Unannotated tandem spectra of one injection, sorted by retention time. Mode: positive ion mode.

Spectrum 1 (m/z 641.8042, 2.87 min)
m/z|intensità
556.7532|10000
557.2526|6113
471.7213|4856
472.2164|3386
143.1088|3228
491.2303|3098
557.7534|2546
171.0767|2441
641.8074|2257
500.7263|1995
414.1895|1969
462.7190|1942
126.0529|1890
102.0450|1837
447.2429|1812
492.1539|1785
86.0499|1759
470.2108|1759

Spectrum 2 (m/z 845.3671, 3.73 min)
m/z|intensità
635.2653|10000
470.1903|8140
341.1421|7285
636.2676|5083
342.1465|3916
680.2870|3699
551.2398|2585
618.2442|2532
423.1879|2441
440.2144|2003
213.0851|1803
230.1111|1766
637.2769|1694
600.2244|1676
471.1870|1584
277.1194|1511
172.0266|1476
484.4963|1384

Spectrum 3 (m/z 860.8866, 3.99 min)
m/z|intensità
860.8973|10000
853.5823|5061
498.1719|4745
788.4347|4303
795.5898|4113
163.0266|3861
149.0083|3732
611.8602|3671
796.1562|3671
834.1052|3671
842.8545|3671
189.1096|3355
605.2352|3355
619.2383|3290
857.1229|3290
499.1707|3227
502.2221|3227
592.2820|3227

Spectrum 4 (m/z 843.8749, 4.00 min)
m/z|intensità
674.8264|10000
832.0684|9479
693.3561|9214
762.7647|9077
810.2404|8556
155.0351|8423
263.1137|8291
318.2092|8030
742.8250|8030
227.0986|7765
595.0815|7765
729.8898|7632
584.9417|7500
643.2654|7239
765.6002|7239
477.1895|7107
839.8562|6842
332.1311|6714

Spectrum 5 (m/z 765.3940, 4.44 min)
m/z|intensità
302.1489|10000
226.1519|2598
303.1491|1382
308.1559|1365
369.2407|1332
397.0416|1168
436.2586|1168
127.0753|1086
263.1037|1086
581.7837|1086
101.0636|1053
217.0776|1020
515.3065|1020
447.0421|987
547.2945|987
622.1417|970
465.2491|954
464.2650|938

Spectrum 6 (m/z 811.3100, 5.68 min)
m/z|intensità
425.1343|10000
426.1410|4285
427.1342|2739
184.0699|1178
410.1956|1090
727.9096|1060
245.0862|987
750.3478|928
381.0600|913
151.0048|898
184.0876|898
763.1603|898
436.1969|884
320.9955|854
512.7412|854
194.0152|810
275.1138|795
300.7466|795

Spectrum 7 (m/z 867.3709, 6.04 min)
m/z|intensità
453.1668|10000
454.1677|4119
455.1586|1406
437.1892|820
489.9132|731
190.9893|698
332.0509|687
438.1877|676
377.1308|642
457.2059|620
812.9971|620
673.2410|609
689.8839|598
380.3650|587
370.9948|576
521.3284|554
605.0386|543
703.0250|543

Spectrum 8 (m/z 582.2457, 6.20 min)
m/z|intensità
437.1927|10000
438.1919|3750
166.0941|1389
439.1932|1235
229.0354|1173
403.1130|1019
426.8692|988
485.3539|957
353.9211|895
302.8087|864
206.0847|849
280.8446|849
310.1166|849
438.0429|849
154.9958|833
380.9791|833
192.9371|787
379.3047|787

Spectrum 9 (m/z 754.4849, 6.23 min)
m/z|intensità
437.1933|10000
438.1940|5020
184.0675|3428
109.0975|1217
343.1371|1180
335.2476|1124
581.1129|1124
495.1164|1068
364.2804|1049
521.0989|1049
337.2378|1030
434.1949|1030
581.8607|1030
437.1242|992
631.3585|992
457.0377|974
470.9192|955
561.2408|955

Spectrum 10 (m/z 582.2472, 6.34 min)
m/z|intensità
437.1915|10000
135.0002|1881
167.0026|1776
304.1172|1754
437.2622|1543
454.1980|1479
567.0281|1459
151.0069|1416
134.0111|1311
195.0300|1311
438.1908|1311
252.9534|1289
254.9841|1289
312.0550|1289
208.0094|1268
294.1402|1226
159.0760|1205
397.3855|1205

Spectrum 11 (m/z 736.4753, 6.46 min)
m/z|intensità
437.1955|10000
184.0705|3179
438.1959|2698
322.2679|1433
323.2756|776
244.8655|592
215.1370|584
410.2644|576
164.9335|544
175.0957|544
319.2210|544
336.4128|544
164.0080|512
353.9957|504
439.1966|504
323.3042|497
588.9734|488
396.0555|480

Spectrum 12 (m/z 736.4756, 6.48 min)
m/z|intensità
437.1927|10000
438.1967|2710
184.0699|2163
322.2678|1536
439.1989|789
309.3295|460
309.2037|429
541.2425|423
334.3745|416
605.0604|410

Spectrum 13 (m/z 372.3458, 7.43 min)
m/z|intensità
283.2629|10000
284.2623|1715
310.3054|1201
300.2919|1183
265.2756|1132
272.9946|1063
86.0906|1029
104.1038|1012
228.8998|1012
264.2664|995
282.2753|995
262.9753|978
285.2758|961
112.0532|944
285.9409|944
208.1300|927
105.0655|892
311.2761|858

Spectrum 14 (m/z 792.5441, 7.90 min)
m/z|intensità
184.0707|10000
605.5486|1702
339.2820|1552
788.6223|1296
534.4345|1284
615.4865|1273
533.4182|1250
606.5548|1042
633.5214|1030
186.0721|1019
508.3940|1007
735.4641|961
185.0692|903
772.5476|845
461.2628|822
109.8462|810
337.1025|787
120.0336|776

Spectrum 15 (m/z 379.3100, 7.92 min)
m/z|intensità
379.3109|10000
182.0789|2274
184.0712|1671
195.0873|1521
312.3362|1235
343.2250|1175
138.9321|1039
143.0534|1039
309.1754|1039
202.1087|994
87.9712|979
113.0846|919
132.9777|873
315.0579|798
296.1670|783
219.8629|768
279.1945|768
189.1207|738

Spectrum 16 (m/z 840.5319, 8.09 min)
m/z|intensità
184.0707|10000
578.5245|3333
723.4899|3083
782.5724|3057
577.5189|2908
779.4692|2607
783.5592|2532
721.4775|2380
725.5471|1730
488.4154|1704
86.0906|1680
737.4936|1504
756.5527|1504
837.5660|1478
186.0659|1428
366.1414|1354
516.8506|1354
564.5416|1328

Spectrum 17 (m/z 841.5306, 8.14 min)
m/z|intensità
184.0704|10000
782.5762|2703
784.5756|2000
723.4914|1868
580.5558|1692
147.0130|1648
164.1021|1560
578.5177|1560
204.0802|1428
811.5992|1362
124.1187|1340
461.2809|1318
651.4996|1296
703.6641|1296
397.3657|1252
591.5228|1252
683.2752|1208
700.5985|1208

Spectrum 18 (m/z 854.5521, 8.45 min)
m/z|intensità
184.0698|10000
577.5126|4072
851.6627|3372
792.6067|2303
602.5142|1995
178.1257|1967
265.1523|1938
798.5643|1910
793.5781|1826
757.5908|1798
792.5702|1770
419.2512|1742
782.5691|1742
316.3007|1714
200.0956|1686
850.6461|1686
120.0813|1658
355.1594|1658

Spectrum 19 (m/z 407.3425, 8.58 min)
m/z|intensità
407.3401|10000
184.0690|4705
264.2661|2556
405.3450|815
262.2540|659
347.2809|632
196.1272|589
175.1432|580
124.9950|572
306.1735|563
368.3855|555
86.0879|546
177.0108|537
229.2009|537
331.1977|537
107.0617|503
195.1525|485
320.1489|485

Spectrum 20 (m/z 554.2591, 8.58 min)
m/z|intensità
554.2593|10000
419.1859|4080
184.0692|1993
551.6326|1322
119.0795|1303
405.1791|1303
221.1353|1246
306.3196|1054
386.2821|1054
420.1870|1034
133.0799|1015
104.0492|997
224.7863|997
290.1484|997
325.1980|997
452.3578|997
509.3682|997
252.2651|939

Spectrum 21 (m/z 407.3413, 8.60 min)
m/z|intensità
407.3420|10000
182.0797|1487
184.0724|1381
124.9940|681
264.2640|589
183.0816|529
195.0899|497
165.1608|363
144.9859|359
321.2346|350
107.0864|341
157.0792|327
158.1299|322
209.0978|322
169.0695|317
116.9843|313
170.0791|304
148.0297|285

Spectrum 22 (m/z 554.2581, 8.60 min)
m/z|intensità
554.2571|10000
419.1768|3034
285.1116|1386
420.1952|1109
467.9556|1063
286.1059|1017
184.2050|986
205.0928|925
297.1964|894
140.0615|863
393.1612|847
347.1549|832
533.4456|816
273.2642|786
247.2823|755
419.9645|755
357.0206|740
545.9139|709

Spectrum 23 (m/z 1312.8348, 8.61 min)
m/z|intensità
782.5635|10000
783.5684|4614
780.5549|1807
781.5511|1652
784.5685|936
782.6993|848
126.0532|793
760.5770|749
928.7294|683
184.0620|672
778.5317|650
788.6703|628
714.5962|595
782.6526|595
604.2877|584
724.0970|584
785.5602|584
807.5618|573

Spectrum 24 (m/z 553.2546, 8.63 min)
m/z|intensità
553.2573|10000
162.0635|1514
120.0834|1267
146.9792|1267
438.3041|1180
315.2974|1074
354.2234|1057
362.1502|1039
415.7742|968
184.0656|862
260.8870|845
293.2407|845
264.0883|828
469.3964|810
505.1620|792
105.0348|775
166.1200|775
306.8793|775

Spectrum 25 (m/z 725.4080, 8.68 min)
m/z|intensità
184.0702|10000
659.2874|3254
89.1030|2468
637.3095|2139
668.5109|2010
185.0792|1682
638.2982|1499
90.0531|1444
443.2503|1298
677.3030|1298
363.2827|1261
581.2418|1261
660.2947|1243
337.2713|1225
87.0877|1207
659.4160|1207
661.3143|1188
383.1197|1170

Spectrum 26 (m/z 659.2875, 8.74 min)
m/z|intensità
659.2911|10000
184.0703|1868
639.3076|1630
582.2488|1256
583.2547|1256
156.1340|1002
81.0623|984
180.1669|984
584.2252|968
337.0162|951
502.4951|951
139.0776|934
264.2701|934
413.8522|934
657.5786|934
395.0914|917
559.5327|900
470.1086|849

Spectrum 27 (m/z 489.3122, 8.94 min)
m/z|intensità
489.3113|10000
149.0207|1210
182.0610|1059
236.0927|1042
292.0681|1025
233.0025|1008
222.0437|941
324.1271|941
459.3139|941
462.3181|908
472.0542|857
143.9802|823
313.2576|823
339.8492|823
345.1393|807
383.9492|773
464.3719|773
457.2627|723

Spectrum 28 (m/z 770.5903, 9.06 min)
m/z|intensità
184.0703|10000
146.9795|1470
629.5418|781
627.5444|776
710.5195|658
633.5856|653
185.0716|520
565.5519|510
768.5563|500
770.5919|495
766.5344|475
709.5112|469
585.4843|464
164.0060|459
711.5281|449
707.4968|428
104.0999|424
133.0971|424

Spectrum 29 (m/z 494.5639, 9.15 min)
m/z|intensità
494.5632|10000
257.1728|1021
279.0316|947
86.0887|917
184.0705|917
192.0268|902
406.2636|902
133.1060|887
210.1135|887
85.0918|858
257.2397|858
123.0755|814
399.7788|814
213.1239|784
323.1896|784
152.9753|710
240.2647|695
270.1641|695

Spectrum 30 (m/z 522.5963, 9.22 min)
m/z|intensità
522.5975|10000
89.0572|1528
210.0099|1132
184.0701|1113
334.3666|1094
127.0707|1075
160.0656|1075
95.0754|1038
479.4291|1019
381.3496|1000
520.5767|1000
381.2933|963
496.3507|925
309.1580|868
238.2478|849
349.2655|830
397.9727|830
175.8278|811

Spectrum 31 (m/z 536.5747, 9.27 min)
m/z|intensità
536.5757|10000
284.2990|1377
402.3034|1158
417.3820|1064
533.0511|1064
473.2774|1049
269.3092|1017
494.3867|1017
123.1176|1002
264.2682|986
281.2870|986
344.1796|939
498.8477|939
492.3685|923
254.2107|892
279.0819|892
428.3740|876
219.1298|861

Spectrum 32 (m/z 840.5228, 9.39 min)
m/z|intensità
184.0696|10000
782.5650|2900
185.0730|1794
601.5013|1399
723.4892|1247
837.6071|967
137.1335|929
644.6471|929
98.9797|916
655.5441|916
175.9514|903
101.1393|891
264.2595|891
184.1101|840
603.5452|840
277.2278|827
605.5380|814
126.0305|801

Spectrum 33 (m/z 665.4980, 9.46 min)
m/z|intensità
665.4961|10000
523.4711|2805
524.4842|2637
409.2504|2206
174.0242|1870
522.4896|1847
224.1577|1726
283.2784|1678
167.1467|1606
353.2254|1606
257.1858|1534
340.3072|1462
277.2139|1415
282.3256|1415
186.0740|1390
219.0972|1390
484.3383|1390
89.0542|1367

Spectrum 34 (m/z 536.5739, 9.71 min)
m/z|intensità
536.5745|10000
282.2757|2163
284.2935|1984
281.2958|1137
534.3359|984
241.1127|971
214.0593|957
280.2941|957
495.5622|957
113.1099|930
245.1453|887
260.2358|874
533.3665|874
311.2900|832
237.1105|818
137.1220|804
230.0772|804
327.3412|804

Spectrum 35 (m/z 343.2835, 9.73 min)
m/z|intensità
184.0695|10000
264.2647|6543
124.9949|1803
185.0711|1481
225.1011|1459
300.3217|1459
98.9735|1438
217.0881|1438
127.1284|1416
303.1185|1395
149.1291|1353
196.9412|1331
256.2629|1309
179.1268|1202
245.1288|1180
86.0902|1137
341.2523|1030
341.3940|987

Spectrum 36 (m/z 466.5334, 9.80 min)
m/z|intensità
466.5339|10000
394.3409|1182
77.0341|1151
118.0767|1058
135.1179|995
124.9949|902
281.1137|902
85.0954|886
158.0545|855
463.4115|855
96.0761|840
226.2633|840
237.1194|840
322.1571|778
449.8148|762
464.4216|762
184.0732|746
239.1870|731

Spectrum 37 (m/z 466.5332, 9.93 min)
m/z|intensità
466.5342|10000
464.4227|1440
150.0632|1149
133.0921|1116
270.3044|1084
85.1010|1068
226.2456|1068
280.3046|1068
124.9905|1052
464.3394|1052
122.0125|1036
448.1219|1003
184.0703|971
243.2875|971
242.2798|939
366.3197|825
393.1487|809
395.3393|777

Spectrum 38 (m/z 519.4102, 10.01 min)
m/z|intensità
477.3593|10000
270.3141|7847
519.4139|6899
135.1087|4368
196.1224|4050
320.1552|3987
423.3843|3860
467.0176|3545
516.5287|3481
517.5125|3481
442.4589|3418
481.2885|3354
267.0687|3101
364.2755|3101
369.3390|3101
226.2156|3037
321.2909|3037
192.1120|2913

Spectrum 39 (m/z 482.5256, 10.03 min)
m/z|intensità
480.5458|10000
482.5298|3494
464.5173|2037
254.2779|1580
361.3481|1497
214.1112|1476
282.3137|1372
249.1104|1351
254.2445|1331
392.3067|1248
196.1110|1227
258.1167|1227
122.0914|1206
174.1181|1185
281.3135|1185
182.0737|1164
121.0984|1143
419.2912|1143

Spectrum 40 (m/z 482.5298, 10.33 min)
m/z|intensità
480.5510|10000
482.5294|6411
480.5113|2247
259.2798|2124
464.5248|2103
282.3096|1711
336.3618|1608
326.3504|1547
441.3045|1547
465.5345|1382
176.0709|1320
286.3151|1299
134.9970|1257
295.1615|1257
254.2800|1237
296.3273|1196
440.3810|1196
323.1049|1176

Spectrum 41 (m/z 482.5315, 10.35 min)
m/z|intensità
480.5517|10000
482.5293|5845
336.3643|4253
326.3043|2328
368.3529|2019
464.5257|1663
240.2747|1615
437.3825|1592
268.2939|1567
337.3574|1520
258.2810|1472
97.0925|1449
327.3217|1426
414.2087|1426
442.4984|1401
255.2835|1354
298.3669|1354
324.2530|1354

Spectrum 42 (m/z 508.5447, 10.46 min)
m/z|intensità
508.5517|10000
284.2878|2542
492.5368|1713
256.2636|1312
233.0533|1119
132.0848|1077
212.1465|898
223.1285|815
268.2906|815
285.3035|801
354.3689|787
506.5518|773
314.2883|760
254.2859|732
256.3186|732
493.5479|732
505.4697|732
506.5587|732

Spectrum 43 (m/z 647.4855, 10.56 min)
m/z|intensità
647.4849|10000
335.2182|2764
645.4687|1532
264.2658|1337
262.2637|1277
257.2975|1156
282.2723|1066
184.0732|1036
165.0511|1006
317.2071|856
418.2067|856
351.2486|796
496.5592|796
182.0824|781
391.2481|781
507.3772|781
144.8568|766
265.2608|766

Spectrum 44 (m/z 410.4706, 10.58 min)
m/z|intensità
410.4685|10000
290.1416|1284
204.9192|1101
215.2509|1101
369.4088|1009
251.0353|936
256.1254|899
260.2298|844
303.1029|826
322.1367|753
344.1540|753
130.9908|734
141.0090|734
408.3611|715
154.1185|697
186.2124|697
184.0756|477

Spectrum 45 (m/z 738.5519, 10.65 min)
m/z|intensità
738.5529|10000
184.0715|3196
599.5052|1447
185.0727|1073
120.9616|778
339.2985|762
146.9801|739
735.5806|638
101.0705|614
374.2361|576
600.5007|576
735.6993|568
683.4908|552
120.0885|529
600.5807|521
465.3681|513
720.5441|505
643.0522|498

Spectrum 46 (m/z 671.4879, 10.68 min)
m/z|intensità
671.4896|10000
339.2882|1940
265.2524|1855
333.2053|1703
617.5087|1433
669.4591|1332
265.2753|1248
87.0386|1231
151.0986|1147
535.4565|1096
575.8274|1096
89.0509|1063
280.2999|1028
486.8728|1028
576.5909|1028
667.4050|1028
401.3368|1012
311.2919|961

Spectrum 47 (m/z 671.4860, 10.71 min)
m/z|intensità
671.4854|10000
333.2032|1870
389.2263|1715
616.5328|1129
122.0657|1113
257.1577|1066
489.5507|1005
367.2498|927
391.2527|927
533.3796|912
609.4702|897
669.4774|897
205.1017|881
534.4389|881
123.1112|865
213.1507|865
281.2999|865
294.2094|865

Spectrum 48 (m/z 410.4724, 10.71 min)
m/z|intensità
410.4726|10000
408.3305|1792
156.0845|1416
217.0838|1219
168.0815|1201
189.1157|1183
107.0517|1165
380.3367|1129
186.2209|1111
97.0964|1093
242.2787|1093
158.1852|1057
121.0770|1039
163.8965|1039
198.0650|1022
276.0486|1022
189.1349|1003
213.1188|1003

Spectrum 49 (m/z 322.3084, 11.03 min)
m/z|intensità
322.3092|10000
97.0466|2725
320.1621|1538
107.9933|1154
319.1709|1154
154.1182|1138
110.0566|1106
111.0578|1074
264.2242|1042
124.0655|1025
124.0810|1025
250.2071|994
138.0874|897
174.1036|865
295.3210|850
261.1473|833
278.1290|833
236.1961|801

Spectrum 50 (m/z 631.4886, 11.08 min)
m/z|intensità
629.4688|10000
631.4832|3440
628.4456|2375
177.1083|1606
213.2244|1493
426.7269|1426
169.1512|1312
349.2077|1312
147.0051|1289
207.2065|1289
281.2828|1289
363.2087|1289
510.5535|1289
514.5228|1289
183.1101|1267
494.5558|1267
575.3211|1267
176.0586|1245

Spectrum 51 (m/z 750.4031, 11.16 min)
m/z|intensità
709.3726|10000
710.3787|6709
184.0696|4832
711.3792|4568
615.4871|2476
439.3720|2284
616.5891|1947
141.8739|1707
421.2436|1707
611.4750|1610
249.2550|1466
294.2080|1466
712.3896|1466
630.3827|1443
342.3005|1418
605.5612|1370
154.1254|1346
711.4711|1346

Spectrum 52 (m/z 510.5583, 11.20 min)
m/z|intensità
508.5770|10000
510.5631|4382
254.2772|2129
256.3025|1893
493.5547|1549
492.5506|1425
258.2713|1174
461.0773|1158
434.5035|1111
151.1388|1049
256.2617|1033
235.2676|986
97.0958|939
508.2932|923
236.1191|892
482.2606|892
265.1808|876
397.3726|876

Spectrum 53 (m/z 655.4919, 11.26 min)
m/z|intensità
655.4922|10000
588.5204|1578
320.2208|1256
101.0698|1208
266.0865|1047
218.9243|1014
243.2111|1014
277.0207|1014
585.3674|982
305.2427|966
344.1106|966
97.0945|918
195.0974|918
591.0516|918
336.3593|901
95.0795|886
261.2204|886
319.2256|870

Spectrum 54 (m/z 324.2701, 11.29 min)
m/z|intensità
324.2682|10000
100.0143|1664
113.0276|1201
112.0240|955
211.8519|955
169.0901|926
254.1629|926
154.0591|912
281.1443|897
267.1244|869
278.1426|869
98.0022|796
176.1021|753
184.0781|753
186.9237|695
142.9489|651
210.1279|593
295.1847|579

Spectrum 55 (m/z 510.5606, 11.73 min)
m/z|intensità
508.5787|10000
510.5596|8232
256.2960|1870
283.2648|1809
160.0152|1586
492.5418|1544
254.2867|1504
133.0797|1464
216.9163|1362
200.1942|1342
286.3176|1321
426.2037|1301
282.3126|1281
465.3744|1281
164.0334|1240
338.1359|1240
379.7807|1240
240.2671|1219

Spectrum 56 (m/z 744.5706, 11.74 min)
m/z|intensità
603.5311|10000
601.5115|5415
604.5368|4625
264.2670|4541
742.5521|3792
704.4662|3459
184.0685|3082
605.5412|3082
119.0814|2791
492.3593|2665
121.0987|2626
195.0107|2584
231.0643|2584
147.1071|2500
324.9504|2500
647.5636|2500
95.0870|2374
98.9799|2374

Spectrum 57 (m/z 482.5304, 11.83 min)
m/z|intensità
480.5475|10000
482.5243|4612
480.5135|2549
254.2800|2081
282.3221|2024
464.5302|1556
85.0955|1420
465.5311|1420
210.0444|1323
186.1661|1284
256.2626|1284
259.2789|1265
291.1173|1265
252.2711|1187
386.9969|1168
213.1849|1148
165.1505|1129
258.2690|1129

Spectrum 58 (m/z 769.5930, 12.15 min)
m/z|intensità
769.6008|10000
194.9985|3154
184.0686|2761
766.5903|2281
146.9796|2113
226.9461|2113
403.2173|2000
101.0637|1915
439.3756|1887
766.6531|1887
516.3588|1859
111.0686|1831
590.5190|1803
627.5436|1803
488.3501|1775
171.0997|1747
401.2237|1747
479.4035|1747

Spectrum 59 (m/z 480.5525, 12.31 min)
m/z|intensità
480.5537|10000
286.3063|1951
246.0071|1277
67.9708|1188
228.2674|1152
312.3210|1135
282.3242|1099
162.0446|1082
150.0816|1046
160.0315|1046
187.0936|993
362.1231|993
226.2498|975
282.2738|975
419.2711|975
233.0283|940
464.5164|940
222.1065|905

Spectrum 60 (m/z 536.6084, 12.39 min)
m/z|intensità
536.6072|10000
282.2780|4333
162.9910|2695
185.1502|2361
161.0173|2250
534.5884|2250
147.0130|2222
534.3357|1862
217.1035|1777
279.0912|1777
533.3620|1722
148.9330|1666
265.2701|1666
245.1328|1639
268.2982|1528
283.2779|1528
336.8136|1500
497.0234|1500

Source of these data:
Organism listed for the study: Homo sapiens
Instrument: maXis
Study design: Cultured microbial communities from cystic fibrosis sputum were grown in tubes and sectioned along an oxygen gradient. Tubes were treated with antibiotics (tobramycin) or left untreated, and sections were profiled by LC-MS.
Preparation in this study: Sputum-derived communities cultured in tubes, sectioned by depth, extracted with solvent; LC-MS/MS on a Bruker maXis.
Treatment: tobramycin
Material: sputum culture section
Project: 3D WinCF Tubes
